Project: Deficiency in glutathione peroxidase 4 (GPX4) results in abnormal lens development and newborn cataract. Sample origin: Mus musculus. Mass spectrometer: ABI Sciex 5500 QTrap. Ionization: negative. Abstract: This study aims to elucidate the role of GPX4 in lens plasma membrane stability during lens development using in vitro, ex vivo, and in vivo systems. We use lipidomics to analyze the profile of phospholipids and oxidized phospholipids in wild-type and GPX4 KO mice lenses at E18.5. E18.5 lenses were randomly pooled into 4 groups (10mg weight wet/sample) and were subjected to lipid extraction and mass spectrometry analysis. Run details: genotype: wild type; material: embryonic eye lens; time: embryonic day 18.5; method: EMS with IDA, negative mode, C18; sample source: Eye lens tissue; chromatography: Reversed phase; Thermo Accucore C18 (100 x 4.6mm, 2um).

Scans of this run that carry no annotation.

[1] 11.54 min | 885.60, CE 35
mass/charge | 152.34 | 282.73 | 302.68 | 314.56 | 418.67 | 436.66 | 438.63 | 580.88 | 598.91 | 600.95 | 885.36
Abund | 22 | 17 | 480 | 38 | 687 | 24 | 91 | 347 | 101 | 28 | 999

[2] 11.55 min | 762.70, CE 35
mass/charge | 190.46 | 252.02 | 254.55 | 255.51 | 282.79 | 308.83 | 326.76 | 327.29 | 451.76 | 523.73
Abund | 44 | 22 | 640 | 72 | 77 | 243 | 999 | 127 | 552 | 55

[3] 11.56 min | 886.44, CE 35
mass/charge | 282.59 | 283.90 | 284.55 | 302.56 | 303.68 | 314.76 | 419.58 | 551.52 | 580.85
Abund | 999 | 172 | 103 | 551 | 172 | 620 | 69 | 276 | 207

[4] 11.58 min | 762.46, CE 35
mass/charge | 190.33 | 254.65 | 282.54 | 326.60 | 433.70 | 451.70 | 762.23
Abund | 88 | 999 | 167 | 370 | 70 | 581 | 189

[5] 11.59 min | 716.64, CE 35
mass/charge | 254.61 | 280.26
Abund | 999 | 250

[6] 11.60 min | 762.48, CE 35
mass/charge | 190.80 | 254.59 | 255.22 | 282.69 | 326.67 | 433.50 | 451.69 | 501.08 | 563.34 | 762.25
Abund | 42 | 790 | 120 | 141 | 492 | 21 | 999 | 26 | 21 | 188

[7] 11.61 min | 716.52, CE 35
mass/charge | 226.14 | 226.57 | 252.56 | 253.86 | 254.59 | 279.91 | 280.67 | 281.39 | 316.22 | 326.08 | 374.62 | 392.64 | 398.31 | 444.33 | 461.88 | 462.54 | 477.93 | 479.86 | 492.44 | 505.82 | 510.57 | 526.63 | 536.82 | 564.70 | 592.71 | 636.73 | 676.59 | 716.35
Abund | 61 | 560 | 464 | 35 | 999 | 105 | 280 | 175 | 35 | 158 | 131 | 105 | 26 | 70 | 79 | 263 | 149 | 70 | 70 | 70 | 26 | 61 | 70 | 88 | 149 | 193 | 26 | 359

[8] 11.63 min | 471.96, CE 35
mass/charge | 118.27 | 171.40 | 300.56 | 303.39 | 305.50 | 307.53 | 309.10 | 316.96 | 319.38 | 323.31 | 325.25 | 327.41 | 331.55 | 345.25 | 347.64 | 348.45 | 359.22 | 361.75 | 365.46 | 371.50 | 383.41 | 387.45 | 391.42 | 403.34 | 411.31 | 431.44 | 451.48 | 471.58
Abund | 49 | 70 | 98 | 133 | 168 | 77 | 91 | 119 | 42 | 56 | 84 | 140 | 175 | 251 | 112 | 105 | 56 | 265 | 84 | 98 | 70 | 203 | 356 | 84 | 251 | 440 | 335 | 999

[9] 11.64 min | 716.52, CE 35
mass/charge | 212.29 | 226.50 | 252.59 | 254.64 | 280.65 | 282.79 | 365.19 | 402.30 | 477.68 | 478.89 | 505.92 | 556.22 | 572.52
Abund | 97 | 504 | 787 | 999 | 504 | 53 | 27 | 106 | 133 | 27 | 71 | 35 | 35

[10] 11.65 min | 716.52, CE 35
mass/charge | 223.32 | 226.69 | 252.66 | 253.50 | 254.51 | 255.46 | 256.36 | 280.54 | 380.26 | 394.41 | 436.66 | 451.00 | 477.74 | 479.75 | 505.75
Abund | 60 | 221 | 176 | 35 | 999 | 25 | 130 | 221 | 20 | 30 | 40 | 25 | 100 | 75 | 55

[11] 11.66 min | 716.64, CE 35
mass/charge | 226.54 | 252.72 | 254.61
Abund | 269 | 160 | 999

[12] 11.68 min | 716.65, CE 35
mass/charge | 226.28 | 226.67 | 252.69 | 253.38 | 254.60 | 280.64 | 345.57 | 398.66 | 418.49 | 448.43 | 452.45 | 477.65 | 479.94 | 488.42 | 496.41 | 505.69 | 592.75
Abund | 54 | 223 | 228 | 60 | 999 | 342 | 33 | 27 | 33 | 71 | 54 | 87 | 98 | 22 | 43 | 261 | 33

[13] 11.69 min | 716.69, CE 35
mass/charge | 226.63 | 252.78 | 253.73 | 254.63 | 280.72 | 281.52 | 374.54 | 394.22 | 476.43 | 477.51 | 505.76 | 548.49
Abund | 383 | 513 | 65 | 999 | 169 | 58 | 26 | 26 | 39 | 78 | 91 | 45

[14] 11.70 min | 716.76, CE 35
mass/charge | 226.51 | 252.61 | 254.53 | 280.54 | 388.68 | 452.52 | 472.42 | 477.77 | 506.04
Abund | 172 | 192 | 999 | 230 | 115 | 67 | 32 | 32 | 26

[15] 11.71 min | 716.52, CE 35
mass/charge | 227.00 | 252.49 | 254.68 | 280.57 | 281.36 | 356.34 | 426.21
Abund | 274 | 999 | 493 | 287 | 192 | 27 | 41

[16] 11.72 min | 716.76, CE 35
mass/charge | 226.62 | 252.62 | 253.62 | 254.66 | 280.51 | 368.11 | 466.50
Abund | 228 | 999 | 314 | 970 | 628 | 200 | 57

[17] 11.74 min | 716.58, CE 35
mass/charge | 252.58 | 253.62 | 254.47 | 280.32 | 406.68 | 412.41
Abund | 261 | 36 | 999 | 54 | 81 | 27

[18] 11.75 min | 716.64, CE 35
mass/charge | 226.66 | 252.66 | 254.69 | 280.78 | 281.37 | 442.50 | 490.25
Abund | 132 | 999 | 955 | 235 | 88 | 29 | 191

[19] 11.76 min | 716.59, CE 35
mass/charge | 252.55 | 254.52 | 280.68 | 394.53 | 477.90
Abund | 999 | 788 | 200 | 200 | 22

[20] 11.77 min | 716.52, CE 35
mass/charge | 226.80 | 252.47 | 253.58 | 254.55 | 280.59 | 281.48 | 477.77 | 479.69 | 716.28
Abund | 101 | 517 | 34 | 999 | 90 | 52 | 120 | 60 | 176

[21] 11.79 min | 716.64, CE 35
mass/charge | 226.35 | 226.78 | 227.91 | 252.46 | 254.63 | 255.54 | 280.82 | 459.78 | 477.73 | 479.67 | 576.27
Abund | 34 | 57 | 34 | 579 | 999 | 91 | 409 | 68 | 136 | 68 | 34

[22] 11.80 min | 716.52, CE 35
mass/charge | 226.66 | 252.56 | 254.61 | 282.50 | 452.22 | 502.44
Abund | 416 | 343 | 999 | 104 | 21 | 104

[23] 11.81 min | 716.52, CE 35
mass/charge | 139.44 | 226.33 | 252.57 | 253.69 | 254.64 | 280.73 | 281.82 | 459.88 | 477.76
Abund | 31 | 142 | 360 | 180 | 999 | 218 | 46 | 42 | 157

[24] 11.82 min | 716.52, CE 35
mass/charge | 226.79 | 252.78 | 253.54 | 254.48 | 280.38 | 281.68 | 394.36 | 477.76 | 479.82 | 716.21
Abund | 87 | 948 | 62 | 999 | 92 | 92 | 41 | 102 | 21 | 241

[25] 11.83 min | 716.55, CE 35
mass/charge | 252.37 | 254.17 | 254.71 | 281.40 | 432.63
Abund | 309 | 404 | 999 | 500 | 143

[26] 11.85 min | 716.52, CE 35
mass/charge | 226.71 | 252.66 | 253.51 | 254.74 | 280.47 | 382.39 | 459.75 | 477.73 | 480.08 | 716.17
Abund | 87 | 720 | 55 | 999 | 136 | 38 | 33 | 284 | 147 | 333

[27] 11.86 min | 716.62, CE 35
mass/charge | 252.41 | 253.46 | 254.29 | 280.80 | 324.27 | 344.49
Abund | 448 | 51 | 999 | 230 | 38 | 102

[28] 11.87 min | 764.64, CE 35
mass/charge | 258.55 | 280.55 | 302.68 | 477.64 | 764.27
Abund | 70 | 119 | 999 | 131 | 144

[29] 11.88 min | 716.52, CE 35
mass/charge | 226.56 | 252.57 | 254.55 | 280.51 | 281.94 | 400.20 | 412.23 | 490.82
Abund | 34 | 810 | 999 | 301 | 69 | 103 | 26 | 34

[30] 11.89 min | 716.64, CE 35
mass/charge | 252.70 | 254.56 | 281.56 | 282.67 | 347.67 | 348.39 | 368.17 | 378.46 | 398.94 | 432.57 | 449.70
Abund | 718 | 999 | 135 | 67 | 67 | 34 | 67 | 56 | 22 | 90 | 22

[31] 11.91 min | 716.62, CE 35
mass/charge | 252.65 | 254.75 | 255.53 | 280.64 | 281.58 | 477.65 | 509.70 | 550.46
Abund | 999 | 927 | 61 | 143 | 469 | 61 | 20 | 41

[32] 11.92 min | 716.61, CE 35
mass/charge | 226.64 | 252.59 | 253.52 | 254.60 | 280.78 | 281.72 | 338.31 | 376.71 | 512.42
Abund | 39 | 252 | 39 | 999 | 39 | 110 | 24 | 24 | 39

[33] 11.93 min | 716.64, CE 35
mass/charge | 226.44 | 252.68 | 253.44 | 254.17 | 254.92 | 280.75 | 334.14 | 366.52 | 376.58 | 492.30
Abund | 166 | 999 | 603 | 895 | 250 | 728 | 83 | 291 | 83 | 146

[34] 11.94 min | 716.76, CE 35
mass/charge | 252.57 | 253.73 | 254.65 | 255.24 | 281.67 | 282.58 | 334.53 | 452.28 | 479.92 | 508.61 | 596.76
Abund | 999 | 186 | 790 | 186 | 256 | 418 | 70 | 209 | 116 | 209 | 93

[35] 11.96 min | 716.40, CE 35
mass/charge | 226.50 | 252.48 | 253.60 | 254.54 | 280.61 | 281.56 | 306.98 | 446.52 | 459.36 | 477.81 | 478.69 | 479.83 | 716.24
Abund | 102 | 698 | 161 | 999 | 284 | 97 | 59 | 51 | 63 | 119 | 178 | 51 | 457

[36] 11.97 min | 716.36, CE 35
mass/charge | 252.20 | 252.73 | 254.54 | 281.50 | 282.66 | 379.56 | 388.74
Abund | 94 | 396 | 999 | 170 | 75 | 75 | 38

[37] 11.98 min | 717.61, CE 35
mass/charge | 252.56 | 254.49 | 255.50 | 280.66 | 281.22 | 429.42 | 480.81 | 717.36
Abund | 833 | 599 | 599 | 333 | 999 | 599 | 100 | 300

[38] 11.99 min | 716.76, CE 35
mass/charge | 152.26 | 252.68 | 253.61 | 254.59 | 280.51 | 312.51 | 327.46 | 346.30 | 362.18 | 376.36 | 382.29 | 388.34 | 438.36 | 444.52 | 452.54 | 460.83 | 472.56 | 477.77 | 479.67 | 492.45 | 512.40 | 542.66 | 550.72 | 616.55 | 656.40
Abund | 28 | 778 | 226 | 999 | 248 | 116 | 28 | 72 | 28 | 28 | 83 | 28 | 83 | 28 | 61 | 83 | 50 | 309 | 39 | 66 | 132 | 22 | 177 | 110 | 99

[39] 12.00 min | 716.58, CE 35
mass/charge | 226.69 | 252.68 | 253.47 | 254.51 | 279.68 | 280.51 | 345.58 | 459.69 | 477.69 | 478.32 | 478.83 | 479.70 | 488.57
Abund | 298 | 655 | 58 | 999 | 162 | 130 | 39 | 97 | 162 | 26 | 52 | 71 | 45

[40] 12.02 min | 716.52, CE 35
mass/charge | 252.43 | 254.49 | 256.62 | 376.44 | 378.51
Abund | 558 | 999 | 46 | 186 | 70

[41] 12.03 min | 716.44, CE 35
mass/charge | 252.52 | 253.63 | 254.87 | 255.62 | 280.54 | 532.59
Abund | 247 | 76 | 999 | 48 | 38 | 67

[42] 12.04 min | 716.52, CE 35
mass/charge | 252.52 | 253.38 | 254.55 | 255.52 | 256.85 | 279.77 | 280.61 | 282.58 | 380.58 | 383.38 | 448.46 | 459.81 | 461.91 | 477.74 | 479.88 | 574.56 | 696.67 | 716.12 | 716.72
Abund | 554 | 310 | 999 | 108 | 108 | 108 | 257 | 230 | 27 | 27 | 27 | 47 | 20 | 74 | 101 | 142 | 67 | 317 | 203

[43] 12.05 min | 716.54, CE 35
mass/charge | 252.48 | 253.73 | 254.64 | 278.58 | 280.52 | 364.68 | 376.40 | 384.67 | 460.00 | 472.48 | 479.92 | 636.49 | 716.33
Abund | 453 | 28 | 999 | 171 | 56 | 42 | 23 | 28 | 79 | 23 | 23 | 28 | 273

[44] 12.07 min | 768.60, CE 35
mass/charge | 252.48 | 254.93 | 278.28 | 278.90 | 280.52 | 302.65 | 303.66 | 304.67 | 305.62 | 306.83 | 308.00 | 310.47 | 328.26 | 330.58 | 384.44 | 417.94 | 420.36 | 435.61 | 452.88 | 455.70 | 460.24 | 480.17 | 503.86 | 504.38 | 518.50 | 708.48 | 718.25 | 768.60
Abund | 279 | 325 | 186 | 325 | 825 | 407 | 128 | 383 | 430 | 581 | 174 | 163 | 372 | 116 | 325 | 93 | 174 | 534 | 174 | 93 | 279 | 116 | 105 | 116 | 105 | 105 | 116 | 999

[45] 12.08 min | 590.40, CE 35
mass/charge | 319.70 | 320.74 | 321.26 | 469.75
Abund | 999 | 38 | 26 | 26

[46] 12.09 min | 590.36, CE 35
mass/charge | 260.47 | 301.67 | 319.67 | 320.88 | 381.65 | 409.55 | 429.64 | 441.48 | 449.58 | 469.69 | 489.89 | 509.84
Abund | 32 | 59 | 999 | 87 | 26 | 44 | 28 | 26 | 59 | 31 | 22 | 25

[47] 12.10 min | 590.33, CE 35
mass/charge | 253.54 | 263.55 | 301.37 | 301.90 | 319.69 | 320.83 | 327.69 | 339.89 | 341.56 | 349.57 | 359.76 | 361.62 | 369.72 | 381.61 | 389.63 | 401.69 | 409.72 | 421.66 | 429.64 | 441.65 | 449.64 | 461.75 | 469.72 | 489.69 | 490.16 | 509.70
Abund | 21 | 21 | 55 | 44 | 999 | 28 | 36 | 27 | 54 | 33 | 78 | 59 | 28 | 59 | 70 | 68 | 157 | 80 | 167 | 51 | 201 | 38 | 152 | 102 | 29 | 247

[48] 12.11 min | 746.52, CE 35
mass/charge | 228.66 | 254.16 | 254.69 | 282.41 | 309.84 | 326.73 | 374.64 | 417.70 | 435.71 | 461.68 | 507.76 | 538.18 | 700.02 | 746.20
Abund | 42 | 42 | 110 | 128 | 28 | 344 | 276 | 315 | 999 | 50 | 74 | 35 | 50 | 138

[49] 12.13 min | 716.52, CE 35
mass/charge | 252.56 | 254.67 | 255.69 | 278.52 | 279.60 | 280.22 | 280.62 | 281.60 | 328.36 | 367.40 | 386.50 | 388.74 | 453.75 | 468.36 | 477.60 | 478.63 | 488.57 | 492.39 | 517.94 | 636.45 | 716.25
Abund | 396 | 416 | 168 | 268 | 54 | 161 | 67 | 248 | 34 | 94 | 134 | 107 | 54 | 60 | 161 | 40 | 54 | 20 | 67 | 20 | 999

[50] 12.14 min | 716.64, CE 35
mass/charge | 244.02 | 252.59 | 253.39 | 253.85 | 254.71 | 255.75 | 278.55 | 280.64 | 324.55 | 371.67 | 386.61 | 387.84 | 394.47 | 404.06 | 404.45 | 432.57 | 451.86 | 452.49 | 476.41 | 477.96 | 532.25 | 656.73
Abund | 26 | 999 | 65 | 246 | 882 | 130 | 39 | 311 | 117 | 39 | 246 | 117 | 104 | 195 | 130 | 195 | 208 | 182 | 91 | 117 | 78 | 208

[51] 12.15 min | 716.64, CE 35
mass/charge | 252.65 | 253.68 | 254.55 | 254.98 | 255.48 | 255.82 | 278.56 | 279.60 | 280.15 | 280.70 | 282.29 | 282.60 | 302.36 | 348.26 | 366.91 | 380.46 | 386.76 | 387.42 | 394.44 | 448.11 | 453.66 | 462.30 | 479.65 | 676.59
Abund | 999 | 394 | 681 | 288 | 61 | 424 | 363 | 121 | 91 | 954 | 272 | 45 | 182 | 76 | 91 | 30 | 151 | 167 | 61 | 45 | 61 | 30 | 91 | 45
